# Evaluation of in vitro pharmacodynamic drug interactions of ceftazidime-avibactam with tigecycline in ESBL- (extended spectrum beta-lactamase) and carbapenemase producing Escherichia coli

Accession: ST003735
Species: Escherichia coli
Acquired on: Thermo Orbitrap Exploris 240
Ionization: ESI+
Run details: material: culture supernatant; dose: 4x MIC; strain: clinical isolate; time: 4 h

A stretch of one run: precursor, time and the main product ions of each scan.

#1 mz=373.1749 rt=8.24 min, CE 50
strong (>20%): 105.277 / 118.155 / 160.632 / 228.423
medium (5-20%): 66.256 / 72.757 / 172.304

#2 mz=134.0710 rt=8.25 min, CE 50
strong (>20%): 134.071
medium (5-20%): 46.786 / 61.604 / 71.774 / 75.779 / 101.414

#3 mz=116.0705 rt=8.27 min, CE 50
strong (>20%): 70.065
medium (5-20%): 116.071

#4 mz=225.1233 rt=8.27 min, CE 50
strong (>20%): 58.065 / 69.070 / 70.035 / 84.045 / 86.096 / 95.057 / 98.060 / 111.055 / 168.068 / 225.126

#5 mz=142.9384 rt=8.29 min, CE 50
strong (>20%): 41.782 / 43.774 / 47.841 / 53.816 / 99.789

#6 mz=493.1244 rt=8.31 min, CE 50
strong (>20%): 79.172 / 107.404 / 228.428 / 246.990
medium (5-20%): 57.542 / 105.622 / 400.581

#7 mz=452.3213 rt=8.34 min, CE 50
strong (>20%): 54.030 / 56.619 / 228.430 / 250.909 / 270.941 / 379.616

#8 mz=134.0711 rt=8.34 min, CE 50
strong (>20%): 134.071
medium (5-20%): 43.588 / 45.102 / 46.578 / 53.427 / 67.999 / 87.783 / 120.081

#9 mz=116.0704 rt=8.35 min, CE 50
strong (>20%): 70.065 / 116.070

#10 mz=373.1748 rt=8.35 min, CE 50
strong (>20%): 81.948 / 83.987 / 160.007 / 201.229 / 355.879 / 365.806

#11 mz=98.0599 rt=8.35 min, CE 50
strong (>20%): 70.065 / 98.060

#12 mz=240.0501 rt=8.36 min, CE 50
strong (>20%): 84.081 / 119.852 / 154.049 / 240.048

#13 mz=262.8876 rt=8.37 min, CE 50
strong (>20%): 70.065
medium (5-20%): 164.921 / 243.959
weak (<5%): 116.933 / 198.857

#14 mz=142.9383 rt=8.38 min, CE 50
strong (>20%): 96.916 / 114.994

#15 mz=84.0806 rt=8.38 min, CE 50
strong (>20%): 56.049 / 84.081

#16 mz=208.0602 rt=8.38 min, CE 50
strong (>20%): 70.677 / 106.473 / 166.563

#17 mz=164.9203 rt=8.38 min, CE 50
strong (>20%): 95.049 / 123.044 / 164.921

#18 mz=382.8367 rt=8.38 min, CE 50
strong (>20%): 164.921 / 228.417
medium (5-20%): 56.403 / 58.458 / 70.822 / 71.297 / 103.184 / 105.423 / 140.649 / 155.686 / 203.114

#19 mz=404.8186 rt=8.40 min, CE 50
strong (>20%): 164.920 / 228.412
medium (5-20%): 53.133 / 98.306 / 160.087

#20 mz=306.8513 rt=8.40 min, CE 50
strong (>20%): 164.920 / 228.405
medium (5-20%): 96.288 / 228.436

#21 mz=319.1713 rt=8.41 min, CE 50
strong (>20%): 62.982 / 228.410 / 319.171
medium (5-20%): 52.306 / 56.769 / 60.856 / 65.408 / 75.672 / 79.190 / 95.169 / 114.807

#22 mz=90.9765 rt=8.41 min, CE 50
strong (>20%): 43.297

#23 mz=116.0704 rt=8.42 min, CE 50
strong (>20%): 70.065
medium (5-20%): 116.070

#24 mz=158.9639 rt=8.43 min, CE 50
strong (>20%): 44.750 / 45.972 / 63.571 / 63.815 / 64.783 / 67.980 / 90.977 / 93.602 / 93.783

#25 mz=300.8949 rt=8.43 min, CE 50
strong (>20%): 164.921 / 228.417
medium (5-20%): 77.879 / 89.829 / 101.056

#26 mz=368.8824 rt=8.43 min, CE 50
strong (>20%): 164.920 / 228.417
medium (5-20%): 52.419 / 55.495 / 56.133 / 58.111 / 126.906 / 129.373 / 150.613

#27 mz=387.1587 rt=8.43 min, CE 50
strong (>20%): 319.172
medium (5-20%): 99.005 / 245.969 / 340.414

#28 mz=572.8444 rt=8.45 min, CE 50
strong (>20%): 228.398 / 228.430
medium (5-20%): 69.938 / 164.920 / 212.730 / 325.636 / 328.675

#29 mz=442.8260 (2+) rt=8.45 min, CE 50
strong (>20%): 163.358 / 164.921 / 180.093 / 228.417 / 306.854 / 414.028 / 623.941

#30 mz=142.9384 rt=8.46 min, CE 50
strong (>20%): 41.459 / 46.516 / 54.810 / 63.038 / 65.550 / 119.757

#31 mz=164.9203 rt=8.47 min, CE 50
strong (>20%): 75.927 / 100.111 / 123.044 / 164.921

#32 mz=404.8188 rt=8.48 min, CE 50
strong (>20%): 164.920 / 228.417
medium (5-20%): 68.150 / 104.505 / 183.252

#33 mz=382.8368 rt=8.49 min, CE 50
strong (>20%): 164.920 / 228.418
medium (5-20%): 73.014 / 111.132 / 137.453 / 141.637 / 168.342

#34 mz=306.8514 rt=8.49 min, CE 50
strong (>20%): 94.509 / 98.097 / 103.490 / 146.528 / 166.754 / 228.403 / 228.433 / 238.935

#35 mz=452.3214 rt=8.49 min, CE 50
strong (>20%): 84.055 / 89.060 / 124.333 / 136.764 / 228.412

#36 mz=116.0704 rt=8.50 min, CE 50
strong (>20%): 70.065
medium (5-20%): 116.071

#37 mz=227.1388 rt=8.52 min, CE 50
strong (>20%): 58.065 / 68.001 / 70.065 / 86.096 / 145.021 / 153.139 / 181.134 / 193.174 / 227.141

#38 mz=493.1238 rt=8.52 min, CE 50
strong (>20%): 59.330 / 61.987 / 65.396 / 75.152 / 124.972 / 228.429 / 314.190

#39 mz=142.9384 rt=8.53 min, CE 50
strong (>20%): 40.605 / 48.169 / 85.662 / 102.963

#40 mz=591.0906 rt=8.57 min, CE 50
strong (>20%): 228.396 / 228.427
medium (5-20%): 86.507 / 98.459 / 173.928 / 550.673

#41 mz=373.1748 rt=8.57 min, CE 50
strong (>20%): 57.248 / 62.246 / 71.261 / 73.303 / 88.846 / 146.079 / 161.310 / 228.409 / 228.435 / 280.261 / 338.550

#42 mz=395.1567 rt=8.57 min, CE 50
strong (>20%): 84.081 / 228.418
medium (5-20%): 98.050 / 98.784 / 166.515 / 320.554 / 321.139

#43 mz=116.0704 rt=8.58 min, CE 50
strong (>20%): 70.065 / 116.071

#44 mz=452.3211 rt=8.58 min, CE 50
strong (>20%): 59.246 / 92.589 / 109.402 / 110.557 / 220.498 / 228.421 / 263.428 / 346.710

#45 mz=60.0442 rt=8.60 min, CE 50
strong (>20%): 43.018 / 60.044
medium (5-20%): 42.034

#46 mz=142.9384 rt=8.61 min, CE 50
strong (>20%): 47.178 / 63.114 / 64.543 / 69.170 / 70.065

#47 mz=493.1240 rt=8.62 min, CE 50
strong (>20%): 82.022 / 84.081 / 277.863 / 297.192

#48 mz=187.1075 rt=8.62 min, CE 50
strong (>20%): 70.065
weak (<5%): 187.108

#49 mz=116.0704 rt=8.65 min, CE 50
strong (>20%): 70.065 / 116.071

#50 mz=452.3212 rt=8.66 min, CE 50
strong (>20%): 228.417
medium (5-20%): 54.238 / 79.543 / 89.059 / 129.350 / 155.070 / 415.859

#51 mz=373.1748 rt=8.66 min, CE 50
strong (>20%): 59.990 / 200.920 / 290.100 / 314.132

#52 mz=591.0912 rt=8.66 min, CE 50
strong (>20%): 69.915 / 79.797 / 175.307 / 228.401 / 228.428 / 232.026 / 261.372 / 395.726

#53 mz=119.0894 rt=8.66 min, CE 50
strong (>20%): 64.047 / 73.084

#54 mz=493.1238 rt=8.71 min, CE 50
strong (>20%): 71.762 / 109.719 / 124.720 / 226.225 / 228.429

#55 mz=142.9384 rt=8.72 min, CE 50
strong (>20%): 41.654 / 44.558 / 48.534 / 50.612 / 57.195 / 79.117

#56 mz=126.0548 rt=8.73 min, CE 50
strong (>20%): 70.065 / 126.055

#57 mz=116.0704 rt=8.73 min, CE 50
strong (>20%): 70.065 / 116.071

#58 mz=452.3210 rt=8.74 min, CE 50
strong (>20%): 71.238 / 106.799 / 109.615 / 119.186 / 228.415

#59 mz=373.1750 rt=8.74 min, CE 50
strong (>20%): 60.049 / 92.821 / 228.417
medium (5-20%): 58.886 / 82.180 / 130.846

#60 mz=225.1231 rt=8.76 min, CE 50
strong (>20%): 56.036 / 58.065 / 81.112 / 84.044 / 86.097 / 111.055 / 133.003 / 137.004 / 168.069 / 197.129 / 225.125

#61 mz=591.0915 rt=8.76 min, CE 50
strong (>20%): 76.246 / 81.471 / 84.182 / 228.420 / 245.591 / 394.893 / 402.260

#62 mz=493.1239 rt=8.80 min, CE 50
strong (>20%): 84.081 / 275.203 / 278.694 / 297.189

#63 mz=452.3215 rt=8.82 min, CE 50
strong (>20%): 116.123 / 155.070 / 162.130 / 173.957 / 199.812
